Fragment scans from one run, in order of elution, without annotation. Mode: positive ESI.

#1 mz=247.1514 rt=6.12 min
(83.028, 69); (107.031, 100); (120.053, 116); (124.059, 999); (125.061, 103); (148.061, 203); (154.051, 100); (165.092, 92)

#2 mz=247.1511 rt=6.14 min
(107.029, 51); (120.053, 179); (124.060, 999); (125.063, 49); (148.063, 244); (154.050, 211); (165.090, 105); (217.115, 42)

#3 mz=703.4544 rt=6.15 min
(95.054, 51); (194.982, 999); (509.453, 313); (510.456, 71); (535.467, 254); (536.469, 51); (703.451, 76)

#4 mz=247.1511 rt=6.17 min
(70.030, 63); (83.027, 41); (98.031, 68); (107.031, 58); (120.053, 243); (124.060, 999); (125.063, 48); (148.062, 202); (154.051, 94); (165.089, 55)

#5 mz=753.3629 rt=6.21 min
(184.055, 67); (194.985, 27); (198.954, 103); (216.966, 22); (751.449, 115); (753.363, 999)

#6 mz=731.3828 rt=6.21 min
(194.984, 999); (520.291, 51); (535.475, 121); (536.475, 61); (557.453, 45); (644.012, 59); (675.326, 49); (714.376, 104); (729.469, 117); (731.382, 916)

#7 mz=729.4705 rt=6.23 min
(194.983, 999); (198.957, 66); (211.061, 41); (520.296, 83); (535.467, 132); (536.466, 51); (557.460, 56); (558.445, 41); (675.313, 47); (714.378, 66); (715.381, 46); (726.435, 94); (729.463, 91)

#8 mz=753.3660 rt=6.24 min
(184.051, 58); (194.983, 116); (198.954, 223); (523.461, 41); (751.455, 261); (753.364, 999)

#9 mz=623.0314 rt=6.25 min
(125.964, 46); (289.931, 76); (290.915, 54); (291.926, 47); (331.942, 137); (333.942, 46); (351.951, 103); (353.945, 48); (373.956, 48); (393.963, 244); (395.958, 41); (413.970, 165); (415.966, 155); (455.982, 202); (457.978, 56); (475.990, 279); (477.985, 439); (540.004, 999); (541.008, 103); (558.014, 385); (559.016, 41); (623.031, 950)

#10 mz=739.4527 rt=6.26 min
(176.970, 39); (194.982, 60); (198.954, 694); (216.970, 112); (287.182, 47); (475.238, 74); (497.232, 44); (549.484, 73); (565.527, 97); (603.537, 73); (644.014, 119); (739.453, 999)

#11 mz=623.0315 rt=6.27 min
(269.923, 62); (289.932, 70); (290.915, 43); (291.927, 44); (329.948, 42); (331.943, 121); (333.939, 42); (351.950, 84); (352.938, 40); (353.945, 44); (373.956, 44); (393.964, 247); (413.971, 148); (415.965, 150); (455.982, 206); (457.978, 69); (475.989, 229); (477.985, 389); (540.004, 999); (541.007, 93); (558.015, 355); (623.032, 912)

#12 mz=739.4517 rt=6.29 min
(194.983, 244); (198.954, 698); (216.968, 82); (381.292, 49); (475.240, 59); (497.221, 73); (551.510, 35); (552.503, 31); (564.541, 36); (565.517, 80); (603.536, 78); (644.008, 131); (645.014, 32); (739.449, 999)

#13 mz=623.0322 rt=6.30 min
(269.923, 41); (289.930, 78); (290.916, 40); (291.927, 40); (329.946, 41); (331.944, 127); (351.951, 91); (353.946, 53); (393.961, 229); (395.961, 53); (413.971, 147); (415.967, 135); (455.982, 163); (457.978, 56); (475.991, 225); (477.986, 346); (540.003, 999); (541.006, 95); (558.016, 319); (623.032, 868)

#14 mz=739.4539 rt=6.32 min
(176.971, 50); (194.984, 284); (198.955, 815); (216.970, 119); (287.181, 76); (381.290, 999); (382.291, 294); (423.171, 51); (475.233, 68); (497.216, 92); (549.483, 95); (564.502, 43); (565.518, 112); (566.522, 48); (571.474, 42); (603.528, 58); (644.003, 90); (737.432, 57); (739.451, 927)

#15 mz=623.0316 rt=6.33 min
(274.919, 44); (287.936, 53); (289.930, 75); (291.926, 41); (329.947, 40); (331.944, 106); (351.951, 102); (353.945, 48); (373.954, 46); (393.964, 234); (413.970, 163); (415.966, 109); (455.983, 196); (457.978, 72); (475.990, 222); (477.985, 386); (540.004, 999); (541.007, 95); (558.014, 318); (623.031, 885)

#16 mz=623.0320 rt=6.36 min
(125.965, 40); (269.923, 49); (274.916, 42); (289.930, 75); (311.936, 42); (329.951, 42); (331.944, 133); (349.955, 49); (351.951, 80); (353.945, 51); (373.956, 41); (393.963, 225); (413.970, 146); (415.966, 129); (455.983, 205); (457.979, 85); (475.990, 215); (477.985, 409); (478.982, 40); (540.004, 999); (541.006, 103); (558.015, 301); (623.032, 878)

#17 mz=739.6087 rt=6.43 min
(176.973, 53); (194.983, 398); (198.955, 999); (199.961, 58); (200.962, 54); (216.970, 113); (381.290, 459); (382.293, 72); (385.224, 60); (423.186, 74); (475.240, 93); (497.225, 131); (498.224, 46); (549.483, 50); (565.515, 105); (566.518, 64); (603.538, 82); (644.009, 124); (645.016, 52)

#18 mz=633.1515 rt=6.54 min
(223.047, 25); (224.044, 14); (225.042, 13); (286.996, 20); (299.049, 15); (301.048, 18); (356.059, 25); (357.059, 54); (358.060, 17); (633.150, 999)

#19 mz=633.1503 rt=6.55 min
(223.047, 16); (224.047, 11); (225.036, 28); (227.023, 12); (268.991, 10); (284.993, 23); (286.002, 11); (286.994, 18); (299.051, 22); (300.048, 17); (301.049, 14); (303.009, 10); (355.058, 21); (356.059, 35); (357.060, 53); (358.071, 9); (360.013, 9); (361.015, 10); (633.150, 999)

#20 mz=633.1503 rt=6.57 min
(95.054, 9); (158.936, 9); (167.034, 13); (223.047, 26); (225.025, 18); (226.027, 15); (227.024, 16); (266.986, 11); (281.035, 12); (285.001, 27); (286.002, 14); (286.992, 31); (299.047, 18); (300.050, 10); (301.050, 14); (355.065, 16); (356.062, 20); (357.059, 76); (358.061, 19); (359.021, 14); (361.018, 14); (373.092, 8); (432.083, 9); (633.149, 999)

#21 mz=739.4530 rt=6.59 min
(194.982, 179); (198.955, 944); (199.957, 43); (216.966, 134); (423.187, 67); (475.239, 100); (497.221, 105); (549.487, 57); (565.511, 72); (566.523, 62); (603.533, 49); (644.017, 73); (739.453, 999)

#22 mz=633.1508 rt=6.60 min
(73.011, 23); (207.011, 15); (223.049, 46); (225.025, 39); (268.982, 18); (283.036, 13); (284.998, 45); (286.002, 32); (286.993, 37); (299.050, 48); (300.052, 31); (301.045, 29); (303.041, 15); (343.001, 13); (355.061, 39); (356.058, 37); (357.061, 69); (359.021, 14); (360.017, 13); (361.019, 22); (371.096, 14); (431.086, 13); (631.449, 24); (633.151, 999)

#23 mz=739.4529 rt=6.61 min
(194.982, 226); (198.956, 642); (199.960, 45); (216.969, 139); (287.186, 42); (299.245, 37); (401.192, 33); (423.187, 77); (475.237, 61); (497.224, 104); (498.220, 46); (549.485, 41); (565.514, 37); (603.531, 55); (644.012, 27); (739.452, 999)

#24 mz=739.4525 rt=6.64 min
(194.983, 122); (198.955, 662); (216.967, 94); (287.184, 40); (341.259, 29); (475.237, 78); (497.223, 67); (549.483, 90); (551.492, 36); (565.515, 50); (603.525, 86); (644.014, 55); (737.436, 69); (739.453, 999)

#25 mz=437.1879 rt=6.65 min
(84.048, 69); (301.106, 43); (303.110, 44); (435.271, 61); (435.300, 49); (437.187, 999)

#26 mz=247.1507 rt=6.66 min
(83.028, 40); (98.030, 84); (107.032, 88); (120.053, 113); (124.060, 999); (148.063, 196); (154.051, 96); (165.092, 69)

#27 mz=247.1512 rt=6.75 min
(103.023, 42); (107.031, 75); (120.054, 104); (124.060, 999); (125.064, 45); (148.064, 219); (154.051, 62); (165.091, 72)

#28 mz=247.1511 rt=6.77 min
(70.030, 42); (83.028, 62); (107.031, 140); (120.054, 146); (124.060, 999); (125.064, 74); (148.063, 267); (154.049, 71); (165.091, 95)

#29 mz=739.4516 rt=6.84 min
(176.971, 44); (194.983, 157); (198.954, 734); (216.969, 107); (236.926, 35); (287.189, 40); (299.248, 33); (423.186, 38); (424.180, 33); (475.243, 88); (497.216, 52); (523.472, 32); (549.484, 77); (551.509, 30); (565.522, 58); (603.529, 48); (644.006, 55); (739.451, 999)

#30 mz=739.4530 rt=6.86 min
(176.971, 50); (194.983, 205); (198.954, 619); (216.966, 90); (341.257, 25); (423.182, 40); (475.228, 35); (476.241, 28); (497.223, 77); (549.482, 49); (551.500, 51); (565.517, 71); (603.528, 59); (737.366, 28); (737.441, 38); (739.451, 999)

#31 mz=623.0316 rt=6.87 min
(287.935, 51); (289.930, 65); (290.915, 45); (331.943, 112); (351.951, 94); (353.946, 46); (373.956, 53); (393.964, 207); (413.970, 151); (415.966, 142); (455.983, 201); (457.978, 67); (475.990, 226); (477.985, 389); (540.004, 999); (541.007, 89); (558.015, 317); (623.032, 929)

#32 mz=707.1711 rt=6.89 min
(95.054, 33); (109.072, 22); (194.982, 169); (223.048, 31); (224.048, 19); (225.023, 21); (284.997, 18); (299.050, 21); (299.245, 21); (300.050, 18); (301.045, 22); (313.263, 20); (355.061, 53); (356.061, 29); (357.057, 49); (359.019, 23); (510.453, 26); (523.465, 20); (535.471, 68); (536.475, 30); (537.485, 419); (538.488, 86); (539.493, 21); (704.452, 25); (705.461, 20); (707.170, 999)

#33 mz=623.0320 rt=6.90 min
(125.965, 44); (269.925, 43); (287.935, 43); (289.931, 73); (291.928, 52); (331.945, 116); (333.939, 42); (351.951, 72); (353.950, 49); (393.964, 232); (413.970, 136); (415.967, 117); (455.983, 213); (457.981, 65); (475.990, 217); (477.985, 364); (540.004, 999); (541.005, 93); (558.016, 307); (623.032, 930)

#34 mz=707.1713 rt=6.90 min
(95.054, 25); (109.072, 19); (123.090, 22); (137.106, 20); (151.122, 17); (167.034, 15); (194.984, 155); (195.988, 24); (223.046, 36); (224.047, 19); (225.026, 22); (299.051, 28); (299.248, 22); (300.053, 22); (301.049, 16); (313.264, 19); (355.062, 51); (356.058, 18); (357.059, 74); (358.062, 20); (361.017, 32); (430.086, 15); (509.458, 18); (510.457, 19); (523.471, 17); (535.470, 49); (536.468, 27); (537.486, 371); (538.490, 133); (539.492, 26); (704.457, 24); (707.171, 999)

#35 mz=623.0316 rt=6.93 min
(287.937, 43); (289.931, 70); (331.944, 127); (351.951, 91); (353.949, 46); (393.963, 216); (395.958, 51); (413.971, 149); (415.966, 137); (455.984, 186); (457.978, 54); (475.990, 209); (477.985, 386); (540.003, 999); (541.006, 79); (558.015, 316); (623.032, 895)

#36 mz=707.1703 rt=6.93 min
(95.055, 30); (109.073, 25); (137.107, 20); (194.983, 155); (223.045, 31); (225.036, 20); (299.046, 31); (299.245, 27); (301.049, 22); (355.059, 58); (356.063, 52); (357.057, 65); (358.057, 21); (361.021, 22); (510.460, 20); (523.472, 29); (535.468, 55); (536.472, 26); (537.487, 457); (538.490, 103); (539.494, 19); (704.457, 23); (707.170, 999)

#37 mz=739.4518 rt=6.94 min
(190.884, 33); (194.984, 272); (198.955, 777); (199.956, 39); (216.969, 92); (287.178, 39); (423.183, 47); (475.240, 79); (497.224, 53); (498.223, 42); (549.491, 33); (550.489, 33); (552.493, 35); (565.516, 36); (566.517, 47); (603.528, 139); (644.013, 50); (737.496, 33); (739.451, 999)

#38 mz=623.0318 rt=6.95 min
(125.964, 49); (269.923, 60); (289.930, 72); (290.915, 40); (329.948, 43); (331.944, 134); (333.939, 47); (351.952, 88); (352.936, 42); (353.949, 57); (373.956, 45); (393.964, 248); (395.960, 42); (413.971, 162); (415.966, 139); (455.983, 233); (457.980, 69); (475.989, 210); (477.986, 395); (478.982, 44); (540.004, 999); (541.005, 97); (558.015, 321); (623.032, 784)

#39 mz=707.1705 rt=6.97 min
(95.054, 62); (109.071, 61); (111.089, 49); (137.106, 46); (194.983, 346); (299.245, 80); (313.263, 54); (509.458, 42); (510.461, 64); (523.475, 55); (535.470, 115); (536.471, 91); (537.485, 999); (538.489, 313); (539.490, 58); (704.459, 53); (707.170, 239)

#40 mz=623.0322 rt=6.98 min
(125.964, 52); (287.937, 48); (289.932, 69); (290.913, 42); (291.927, 43); (311.937, 41); (331.943, 121); (351.950, 78); (353.947, 59); (373.957, 43); (393.963, 220); (413.971, 135); (415.965, 122); (455.983, 195); (457.978, 66); (475.990, 223); (477.985, 348); (540.004, 999); (541.006, 101); (558.015, 298); (623.032, 876)

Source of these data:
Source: Staphylococcus sp.
MS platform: impact HD
Study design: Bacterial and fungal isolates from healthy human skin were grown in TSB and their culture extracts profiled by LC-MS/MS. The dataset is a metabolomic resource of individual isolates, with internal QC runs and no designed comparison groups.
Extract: SPE HLB, 100% MeOH elution
Setting: human skin isolate
Medium: TSB
Material: culture extract of skin isolate
Project: Human Skin Microbiome Isolates
